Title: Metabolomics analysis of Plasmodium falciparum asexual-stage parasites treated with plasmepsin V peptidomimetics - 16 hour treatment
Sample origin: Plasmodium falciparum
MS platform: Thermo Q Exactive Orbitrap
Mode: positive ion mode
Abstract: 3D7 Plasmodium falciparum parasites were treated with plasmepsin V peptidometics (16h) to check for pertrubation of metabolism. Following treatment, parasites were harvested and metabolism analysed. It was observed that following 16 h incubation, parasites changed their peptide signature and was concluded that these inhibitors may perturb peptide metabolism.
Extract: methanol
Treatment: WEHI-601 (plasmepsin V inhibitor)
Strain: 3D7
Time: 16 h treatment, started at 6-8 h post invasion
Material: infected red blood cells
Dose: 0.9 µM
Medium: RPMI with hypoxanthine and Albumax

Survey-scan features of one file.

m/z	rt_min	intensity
224.128	29.04	3.6e4
342.264	29.05	4.4e4
780.800	29.07	4.0e4
760.791	29.07	3.9e4
340.327	29.14	6.1e4
227.212	29.14	5.5e4
1158.722	29.17	4.2e4
854.293	29.17	3.8e4
927.782	29.27	3.6e4
633.849	29.30	3.6e4
453.238	29.31	4.0e4
592.800	29.40	7.1e4
343.306	29.40	6.0e4
475.872	29.41	5.2e4
1011.265	29.43	5.3e4
581.837	29.46	3.5e4
340.327	29.48	4.1e4
227.212	29.48	3.9e4
1095.247	29.49	3.9e4
833.783	29.49	3.5e4
225.196	29.53	9.4e4
748.329	29.54	4.8e4
885.794	29.54	4.6e4
1137.237	29.62	3.7e4
1273.702	29.64	4.0e4
227.151	29.66	4.5e4
696.818	29.67	4.3e4
644.338	29.67	3.9e4
265.179	29.67	3.5e4
843.301	29.69	7.3e4
1053.255	29.69	4.1e4
475.873	29.72	4.4e4
398.883	29.74	4.0e4
227.138	29.74	3.9e4
539.847	29.75	3.7e4
790.320	29.79	5.0e4
969.775	29.80	3.7e4
816.701	29.82	3.6e4
1011.265	29.85	5.2e4
251.164	29.90	7.6e4
506.873	29.90	6.7e4
453.410	29.90	5.1e4
217.180	29.90	4.1e4
340.327	29.92	6.2e4
340.179	29.92	5.3e4
227.213	29.92	4.0e4
453.448	29.92	3.9e4
227.131	29.92	3.9e4
1042.267	29.92	3.9e4
1189.721	29.93	6.0e4
340.189	29.93	5.7e4
633.346	29.95	4.1e4
227.152	29.95	4.1e4
495.882	29.98	6.8e4
413.289	29.98	3.9e4
453.892	29.98	3.8e4
196.133	29.98	3.8e4
118.086	30.00	4.3e4
703.497	30.00	4.3e4
340.203	30.00	4.3e4
106.971	30.03	6.2e4
864.784	30.05	4.9e4
581.837	30.05	4.5e4
928.754	30.06	4.8e4
707.809	30.14	3.6e4
1242.702	30.17	4.4e4
342.264	30.22	4.1e4
916.292	30.22	3.8e4
452.359	30.24	3.9e4
466.842	30.26	5.9e4
885.793	30.26	4.5e4
340.203	30.26	3.6e4
1147.729	30.27	4.1e4
675.337	30.29	4.8e4
453.409	30.29	4.6e4
874.301	30.32	5.7e4
539.847	30.34	4.8e4
664.347	30.34	4.5e4
1053.759	30.34	3.8e4
163.075	30.35	4.3e4
782.774	30.35	3.5e4
948.765	30.39	5.7e4
843.802	30.39	4.6e4
1200.715	30.40	4.4e4
832.812	30.40	4.0e4
969.274	30.42	4.6e4
340.337	30.43	4.7e4
1116.732	30.43	4.6e4
387.248	30.43	3.6e4
227.151	30.45	5.3e4
927.284	30.45	4.5e4
475.873	30.45	4.3e4
506.873	30.47	6.1e4
759.319	30.47	5.4e4
698.541	30.47	4.2e4
317.172	30.47	3.9e4
132.965	30.48	4.7e4
435.854	30.50	4.1e4
1000.276	30.51	4.4e4
462.359	30.51	3.5e4
1032.751	30.55	5.6e4
340.191	30.55	5.5e4
833.784	30.55	4.1e4
227.138	30.55	3.8e4
698.788	30.56	4.6e4
844.774	30.56	4.3e4
1221.723	30.58	3.5e4
198.128	30.59	1.8e5
227.199	30.59	4.9e4
340.203	30.61	4.3e4
622.356	30.63	3.6e4
413.288	30.64	5.9e4
208.938	30.68	4.4e4
362.742	30.71	5.1e4
801.812	30.71	4.7e4
1116.731	30.72	4.0e4
340.327	30.72	3.9e4
1012.734	30.72	3.6e4
317.172	30.74	5.6e4
1053.257	30.76	3.9e4
885.293	30.81	5.0e4
717.329	30.81	4.7e4
749.799	30.81	3.9e4
696.816	30.82	6.1e4
1011.767	30.82	4.9e4
1242.701	30.82	4.9e4
623.827	30.82	4.7e4
707.811	30.82	4.0e4
239.089	30.84	4.4e4
453.409	30.87	5.7e4
969.274	30.87	4.1e4
675.337	30.87	3.9e4
644.338	30.87	3.6e4
748.328	30.89	4.5e4
1042.266	30.90	3.7e4
343.306	30.92	6.4e4
340.191	30.93	5.9e4
227.138	30.93	4.6e4
527.886	30.95	3.6e4
780.799	30.97	7.1e4
958.283	30.97	4.1e4
770.310	30.97	3.9e4
227.152	30.98	5.2e4
686.328	30.98	3.9e4
1125.745	30.98	3.8e4
1158.721	31.00	5.6e4
665.818	31.00	4.6e4
581.837	31.00	3.9e4
948.767	31.03	7.6e4
969.274	31.03	5.9e4
790.319	31.03	5.0e4
832.812	31.03	3.5e4
227.199	31.05	5.3e4
1095.744	31.05	4.6e4
664.348	31.05	3.6e4
1167.738	31.06	4.9e4
927.782	31.06	4.3e4
875.777	31.09	4.4e4
215.128	31.09	3.9e4
340.328	31.13	5.6e4
453.449	31.13	4.0e4
128.969	31.13	3.8e4
517.865	31.16	5.6e4
633.348	31.17	5.2e4
928.752	31.21	4.5e4
1095.247	31.21	3.9e4
698.793	31.22	5.3e4
464.835	31.27	5.1e4
1011.265	31.29	5.8e4
231.185	31.29	4.0e4
227.212	31.30	4.2e4
539.847	31.30	3.7e4
760.791	31.32	4.5e4
675.338	31.32	4.4e4
916.293	31.32	3.8e4
707.809	31.32	3.7e4
340.302	31.34	6.4e4
1147.728	31.34	5.9e4
495.882	31.34	5.8e4
317.172	31.34	4.9e4
623.827	31.34	4.3e4
340.293	31.34	4.2e4
1209.730	31.34	4.0e4
1053.758	31.34	3.6e4
790.320	31.35	5.6e4
340.191	31.35	5.1e4
958.283	31.35	4.4e4
340.315	31.35	4.1e4
749.797	31.35	3.5e4
1083.754	31.37	6.0e4
1242.697	31.37	4.5e4
622.356	31.37	4.0e4
833.783	31.40	3.8e4
844.773	31.43	4.0e4
1116.730	31.50	4.1e4
717.329	31.50	4.0e4
227.152	31.51	5.2e4
128.970	31.51	4.1e4
128.943	31.51	4.0e4
226.180	31.51	3.8e4
